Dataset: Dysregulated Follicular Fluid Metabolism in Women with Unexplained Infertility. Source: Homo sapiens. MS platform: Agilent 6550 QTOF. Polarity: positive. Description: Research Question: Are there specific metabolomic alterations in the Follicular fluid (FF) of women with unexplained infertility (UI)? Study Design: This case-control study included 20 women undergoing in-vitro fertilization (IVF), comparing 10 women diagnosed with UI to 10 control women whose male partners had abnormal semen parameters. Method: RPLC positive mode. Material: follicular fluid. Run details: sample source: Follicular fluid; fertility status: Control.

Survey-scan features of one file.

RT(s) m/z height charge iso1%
506 368.3117 4.9e3 - -
506 465.2583 3.9e3 - -
506 464.3681 3.4e3 - -
506 391.2804 3.2e3 - -
506 378.3544 3.1e3 - -
506 351.3004 2.9e3 - -
506 477.3119 2.6e3 - -
506 367.2923 2.5e3 - -
509 441.3301 1.5e4 - -
509 337.2710 1.0e4 - -
509 600.2751 1.0e4 1 36
509 442.3472 9.4e3 - -
509 386.3227 7.6e3 1 26
509 324.2872 7.1e3 - -
509 242.2823 7.1e3 - -
509 441.3655 6.2e3 - -
509 524.2713 5.7e3 - -
509 476.3086 5.0e3 - -
509 583.2508 4.2e3 - -
509 566.2719 3.5e3 - -
509 307.2601 3.5e3 - -
509 465.3382 3.4e3 - -
509 540.3054 3.2e3 - -
509 348.2864 3.0e3 - -
512 483.2449 8.4e3 - -
512 323.2543 8.2e3 - -
512 408.3644 5.3e3 - -
512 594.2584 5.0e3 - -
512 572.4312 3.8e3 - -
512 987.6332 3.7e3 - -
512 487.3254 3.7e3 - -
512 486.3680 3.4e3 - -
512 624.2746 2.9e3 - -
515 558.2909 1.2e4 1 28
515 290.2819 1.0e4 1 23
515 279.6454 9.5e3 - -
515 539.3125 9.2e3 2 63
515 564.3424 5.1e3 - -
515 509.3492 5.1e3 - -
515 551.3097 4.8e3 2 56
